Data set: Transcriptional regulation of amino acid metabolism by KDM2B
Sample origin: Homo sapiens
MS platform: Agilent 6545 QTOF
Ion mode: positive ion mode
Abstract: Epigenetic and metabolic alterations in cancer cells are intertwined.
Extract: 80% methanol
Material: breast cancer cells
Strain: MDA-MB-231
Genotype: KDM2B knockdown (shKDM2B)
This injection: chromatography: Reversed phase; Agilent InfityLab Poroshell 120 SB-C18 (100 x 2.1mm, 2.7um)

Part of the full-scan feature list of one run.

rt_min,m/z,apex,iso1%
12.93,89.0794,1.7e5,-
12.93,201.1481,1.5e5,-
12.94,349.2109,7.9e5,20
12.94,434.2737,3.5e5,52
12.94,113.0960,3.5e5,-
12.94,438.2462,2.3e5,50
12.94,859.5114,2.0e5,-
12.94,531.8363,2.0e5,-
12.94,436.4328,1.4e5,40
12.97,195.1139,4.3e5,-
12.97,223.1323,2.7e5,-
12.98,177.0066,1.6e5,-
12.99,328.2105,2.5e5,-
12.99,283.2624,1.5e5,-
13.00,219.1738,3.6e5,-
13.00,247.1639,2.0e5,-
13.00,236.2003,1.7e5,-
13.01,260.2212,2.3e5,-
13.01,346.2580,1.5e5,-
13.02,215.1635,4.9e5,-
13.02,232.1902,3.8e5,12
13.04,197.1644,8.4e5,-
13.04,320.2064,3.7e5,16
13.04,301.1998,1.7e5,-
13.04,303.1791,1.7e5,-
13.04,348.2373,1.5e5,-
13.05,713.4489,4.9e5,79
13.05,475.9681,2.5e5,89
13.05,318.2268,2.1e5,-
13.05,853.5246,1.9e5,40
13.06,275.1848,1.5e5,-
13.06,292.2114,1.5e5,-
13.07,273.2531,1.0e6,20
13.07,305.2788,5.2e5,-
13.07,243.1949,4.6e5,-
13.07,203.1062,2.5e5,-
13.07,193.1583,1.6e5,-
13.08,265.1429,1.1e6,-
13.08,135.0801,3.2e5,-
13.08,247.1324,3.0e5,-
13.08,310.2005,1.6e5,-
13.08,253.1791,1.6e5,-
13.09,257.2214,5.9e5,-
13.09,134.9962,3.4e5,-
13.09,270.2053,2.8e5,-
13.09,114.0913,2.6e5,-
13.09,94.0654,2.1e5,-
13.09,841.4797,1.5e5,54
13.11,419.3144,1.4e6,32
13.11,706.4426,7.0e5,81
13.11,163.1323,1.8e5,-
13.11,180.1012,1.4e5,-
13.12,450.2693,5.8e5,-
13.12,167.0224,2.5e5,-
13.12,89.0793,2.0e5,-
13.12,239.1271,1.6e5,-
13.13,242.2299,2.0e5,-
13.15,526.2565,1.9e5,-
13.16,437.3106,4.2e5,-
13.16,131.0103,1.7e5,-
13.18,1143.7898,1.3e6,72
13.18,773.4924,4.7e5,53
13.18,310.1637,3.7e5,-
13.18,520.2278,2.2e5,-
13.18,1171.8182,1.7e5,-
13.18,476.1833,1.4e5,-
13.19,477.3778,1.4e6,34
13.19,407.3005,1.2e6,-
13.19,435.3316,7.2e5,26
13.19,223.6191,3.3e5,-
13.19,361.2325,2.4e5,-
13.19,616.4778,2.1e5,-
13.19,492.9413,1.5e5,-
13.20,475.3638,6.7e5,22
13.20,826.5804,5.2e5,54
13.20,291.1917,3.7e5,-
13.20,166.9845,2.8e5,-
13.20,414.2148,2.6e5,-
13.20,283.2623,1.8e5,-
13.20,460.2120,1.8e5,-
13.20,153.0906,1.8e5,-
13.20,446.2162,1.7e5,-
13.20,339.2019,1.5e5,-
13.21,271.1896,3.9e5,-
13.21,230.2109,3.0e5,-
13.21,225.1958,2.2e5,-
13.21,503.2006,1.7e5,-
13.22,257.1739,3.1e5,-
13.22,274.2005,2.0e5,-
13.22,229.1790,1.7e5,-
13.23,315.2639,3.0e5,-
13.23,348.2733,1.6e5,-
13.25,302.2314,3.1e5,-
13.26,177.1269,5.2e5,-
13.26,304.2109,2.2e5,-
13.26,251.7324,2.1e5,31
13.26,225.1478,1.7e5,-
13.26,442.3359,1.6e5,-
13.27,135.0801,3.5e5,-
13.27,167.0222,2.5e5,-
13.27,273.2051,1.5e5,-
13.28,219.1584,5.5e5,-
13.28,236.1848,3.6e5,-
13.29,195.1373,4.7e5,13
13.29,230.1742,2.9e5,-
13.29,139.1113,1.5e5,-
13.30,335.0897,7.4e5,26
13.30,841.4793,7.2e5,41
13.30,182.9847,3.4e5,-
13.30,167.1427,2.5e5,-
13.30,227.1635,2.1e5,-
13.30,144.0652,2.0e5,-
13.30,318.1904,1.7e5,-
13.30,149.1320,1.6e5,-
13.32,248.1848,1.4e6,13
13.32,259.1897,1.2e6,16
13.32,231.1584,7.1e5,-
13.32,245.1741,5.6e5,-
13.32,217.1430,5.4e5,11
13.32,234.1692,3.2e5,-
13.32,314.3044,2.9e5,30
13.32,253.1404,2.4e5,-
13.32,309.1796,2.2e5,-
13.32,258.1002,1.6e5,-
13.32,785.4880,1.5e5,73
13.33,853.5244,7.7e5,43
13.33,343.1866,5.2e5,-
13.33,325.1999,1.9e5,23
13.35,242.2105,3.2e5,-
13.35,131.0102,1.5e5,-
13.35,321.2741,1.5e5,-
13.36,350.1017,1.1e6,22
13.36,329.0043,1.0e6,8
13.36,327.0070,9.9e5,-
13.36,289.2475,6.0e5,-
13.36,245.1936,4.5e5,-
13.36,165.1271,3.4e5,-
13.36,320.2060,2.7e5,-
13.36,212.1637,2.6e5,-
13.36,372.0654,2.3e5,11
13.36,269.2105,2.2e5,-
13.36,303.1789,2.0e5,-
13.36,266.1381,1.6e5,-
13.39,262.2002,3.2e5,13
13.40,223.0632,1.3e6,-
13.40,313.1792,3.7e5,21
13.40,134.9962,3.5e5,-
13.40,331.1899,3.0e5,-
13.40,224.0622,2.0e5,-
13.40,925.5827,1.8e5,52
13.40,287.2209,1.8e5,-
13.40,531.8361,1.6e5,-
13.41,213.1481,2.9e5,-
13.41,274.2004,1.9e5,-
13.42,229.1426,2.7e5,-
13.42,246.1692,2.7e5,-
13.42,288.1948,2.3e5,-
13.43,463.2954,4.8e5,55
13.43,163.1115,2.7e5,12
13.43,233.1741,2.2e5,-
13.43,167.1064,1.5e5,-
13.45,425.2691,1.6e5,44
13.47,153.1268,6.4e5,11
13.47,188.1639,3.7e5,-
13.48,378.2109,1.9e5,-
13.49,236.0730,3.8e5,-
13.49,240.1952,3.0e5,-
13.51,133.0791,1.3e6,-
13.51,426.2760,5.8e5,41
13.51,242.2106,5.3e5,-
13.52,258.1692,4.1e5,-
13.53,255.2425,1.3e6,18
13.53,344.1885,1.6e5,37
13.54,792.4976,1.1e6,87
13.54,528.6659,6.6e5,98
13.54,300.3253,6.0e5,19
13.54,523.9958,2.5e5,81
13.54,232.1902,2.4e5,-
13.55,159.1125,1.3e6,-
13.55,785.4884,8.7e5,92
13.55,310.2005,2.3e5,-
13.55,286.2004,2.0e5,-
13.58,217.1218,1.1e6,14
13.58,219.1372,7.6e5,15
13.58,236.1638,4.9e5,-
13.58,264.1948,1.7e5,-
13.59,821.5372,4.4e5,43
13.59,251.1270,4.2e5,19
13.59,235.1683,2.4e5,-
13.59,89.0793,2.2e5,-
13.59,262.2004,1.6e5,-
13.59,200.1640,1.5e5,-
13.60,183.1376,1.2e6,14
13.60,487.2064,7.4e5,25
13.60,433.3300,3.6e5,-
13.60,137.1323,2.7e5,-
13.60,215.1636,2.3e5,-
13.60,166.0858,2.2e5,-
13.61,504.2323,6.5e5,28
13.61,464.3731,3.1e5,-
13.61,532.2639,2.3e5,33
13.61,150.0152,1.5e5,-
13.62,770.4833,3.2e5,106
13.62,513.9913,2.2e5,95
13.66,255.1218,3.1e5,-
13.66,169.0854,2.4e5,-
13.66,181.1581,2.3e5,-
13.66,293.1732,2.3e5,-
13.66,328.2106,2.2e5,-
13.66,209.1166,2.1e5,-
13.66,234.2059,2.0e5,-
13.66,333.1667,2.0e5,-
13.67,267.1944,3.7e5,-
13.67,239.1272,2.3e5,-
13.67,294.2266,2.2e5,-
13.67,223.1685,1.5e5,-
13.68,302.2313,3.4e5,15
13.68,277.1788,2.3e5,-
13.68,161.0959,1.6e5,-
13.69,237.1112,2.5e5,-
13.69,139.1114,1.5e5,-
13.70,193.1217,3.8e5,-
13.70,114.0550,3.0e5,-
13.72,207.1372,5.2e5,12
13.72,318.2801,4.1e5,21
13.72,206.1898,2.6e5,-
13.75,925.5824,6.9e5,47
13.75,240.1951,6.3e5,-
13.75,246.1516,5.2e5,15
13.75,303.2628,2.9e5,-
13.75,239.1999,2.3e5,-
13.75,349.1065,1.9e5,-
13.75,534.3436,1.5e5,155
13.76,318.2995,2.4e5,35
13.78,460.2681,2.8e5,27
13.79,523.9955,8.4e5,96
13.79,272.2578,5.6e5,-
13.79,432.2368,4.6e5,-
13.79,166.9846,3.7e5,-
13.79,415.2098,3.5e5,-
13.79,248.1850,1.9e5,-
13.80,285.2053,3.7e5,-
13.80,231.1586,3.4e5,-
13.80,245.1737,2.6e5,-
13.80,342.1900,1.8e5,-
13.80,292.1535,1.5e5,-
13.81,229.1789,4.1e5,-
13.82,317.1953,1.2e6,17
13.82,312.2157,7.5e5,17
13.82,201.1271,7.3e5,15
13.82,362.2530,4.5e5,20
13.82,246.1477,4.3e5,17
13.82,340.2468,3.6e5,-
13.82,279.1580,1.8e5,-
13.82,239.1272,1.8e5,-
13.82,151.1478,1.7e5,-
13.82,286.2005,1.6e5,-
13.82,339.1776,1.5e5,-
13.83,331.2100,3.1e5,-
13.85,214.2520,1.3e6,15
13.85,233.1742,2.7e5,-
13.85,153.1269,2.7e5,-
13.85,245.1931,2.0e5,-
13.86,209.1530,3.5e5,18
13.87,288.2885,6.7e5,-
13.87,267.1944,3.0e5,-
13.87,359.3259,1.8e5,-
13.88,287.2687,3.1e5,-
13.88,249.1475,3.0e5,-
13.89,181.0379,6.3e5,-
13.89,193.1217,4.6e5,-
13.89,271.2256,1.8e5,-
13.90,254.1746,1.1e6,-
13.90,107.0491,3.6e5,-
13.90,537.2187,3.0e5,31
13.90,520.1921,2.6e5,26
13.90,352.0799,2.6e5,21
13.92,225.0902,7.6e5,-
13.92,163.9869,4.0e5,-
13.92,205.1217,1.9e5,-
13.93,282.1691,4.1e5,-
13.94,243.1951,3.9e5,-
13.94,242.2106,2.2e5,-
13.94,246.2056,1.6e5,-
13.95,201.1265,5.5e5,-
13.95,478.2071,1.9e5,29
13.96,260.1846,4.6e5,-
13.96,197.1532,3.0e5,-
13.96,347.2686,1.7e5,-
13.97,285.2888,8.3e5,17
13.97,227.2001,2.6e5,-
13.97,151.1478,1.9e5,-
13.97,298.2727,1.7e5,-
13.99,284.1848,5.4e5,-
13.99,235.1324,4.3e5,-
13.99,338.1586,3.4e5,-
14.00,271.2731,2.8e5,-
14.00,183.1376,1.7e5,-
14.01,215.1636,1.9e5,-
14.02,186.2212,5.9e5,-
14.02,289.2369,2.2e5,-
14.02,314.1951,1.6e5,-
14.02,346.2036,1.5e5,-
14.03,277.2000,1.4e6,15
14.03,322.2575,6.4e5,15
14.03,318.2270,2.4e5,-
14.03,280.1874,2.2e5,-
14.03,299.1822,1.8e5,-
14.06,285.2054,3.8e5,-
14.06,271.1895,2.9e5,-
14.07,288.2886,1.4e6,-
14.07,301.2842,6.7e5,-
14.07,316.2468,1.7e5,-
14.10,357.3098,2.4e5,-
14.11,315.1216,9.6e5,19
14.11,270.3149,6.3e5,-
14.11,360.1793,5.9e5,21
14.11,153.0905,1.5e5,-
14.11,471.1066,1.5e5,-
14.13,289.2365,1.5e5,-
14.14,346.3090,4.0e5,20
14.15,262.2004,1.5e6,13
14.15,273.2053,1.5e6,-
14.15,221.1164,8.9e5,16
14.15,245.1738,8.2e5,-
14.15,259.1894,6.3e5,-
14.15,277.1789,6.2e5,16
14.15,129.1272,5.1e5,-
14.15,267.1559,2.9e5,-
14.15,256.2628,2.1e5,-
14.16,294.2059,1.0e6,18
14.16,322.2367,3.2e5,26
14.16,253.1793,2.7e5,-
14.16,450.2692,1.5e5,23
14.17,318.2996,2.3e5,28
14.20,426.1319,8.3e5,26
14.20,265.1792,7.2e5,16
14.20,191.1424,4.4e5,-
14.20,203.1420,2.4e5,-
14.20,113.0597,1.7e5,-
14.22,226.1796,1.5e6,-
14.22,209.1530,4.4e5,-
14.22,280.1874,2.2e5,-
14.22,181.1581,1.5e5,-
14.23,199.1687,9.8e5,14
14.23,251.1267,8.9e5,-
14.23,111.1168,5.3e5,-
14.23,217.1790,4.7e5,-
14.23,177.0543,2.7e5,-
14.23,296.1853,1.5e5,-
14.24,163.1324,2.2e5,-
14.24,198.1846,1.5e5,-
14.26,135.0800,4.1e5,-
14.26,183.1012,1.6e5,-
14.27,533.3256,7.7e5,35
14.27,488.2999,5.2e5,28
14.27,490.2783,2.6e5,24
14.27,502.2786,2.4e5,40
14.27,486.2642,2.2e5,27
14.27,252.1716,2.0e5,-
14.27,458.2332,1.5e5,-
14.28,255.1947,1.6e5,-
14.30,219.1739,2.0e5,-
14.31,288.2525,3.3e5,-
14.31,373.2730,1.6e5,-
14.31,220.1458,1.6e5,-
14.33,246.2055,1.5e5,-
14.34,287.1395,5.5e5,-
14.35,284.2767,1.5e5,-
14.36,304.1666,3.2e5,-
14.37,330.2631,4.7e5,20
14.37,414.2846,2.1e5,-
14.37,139.1114,1.5e5,-
14.40,322.1639,3.2e5,18
14.40,267.2674,2.0e5,-
14.41,359.2418,2.4e5,-
14.41,237.1839,1.7e5,-
14.43,392.2529,5.1e5,22
14.43,409.2802,4.3e5,22
14.43,437.3120,1.5e5,-
14.44,426.3198,3.2e5,29
14.44,260.1847,3.0e5,-
14.44,338.2317,2.4e5,-
14.45,229.1427,2.5e5,-
14.47,287.2206,3.2e5,-
14.48,213.1844,3.3e5,-
14.48,215.1637,2.0e5,-
14.49,225.1956,6.7e5,-
14.50,185.1533,5.7e5,-
14.50,236.0731,4.8e5,-
14.50,167.1424,2.6e5,-
14.50,202.1795,2.4e5,-
14.50,318.2270,1.6e5,-
14.51,254.2110,8.5e5,-
14.51,317.2788,4.5e5,-
14.51,229.1790,1.6e5,-
14.52,348.2377,1.6e5,-
14.54,291.1004,1.5e6,21
14.56,370.2582,2.8e5,-
14.56,375.2997,2.7e5,-
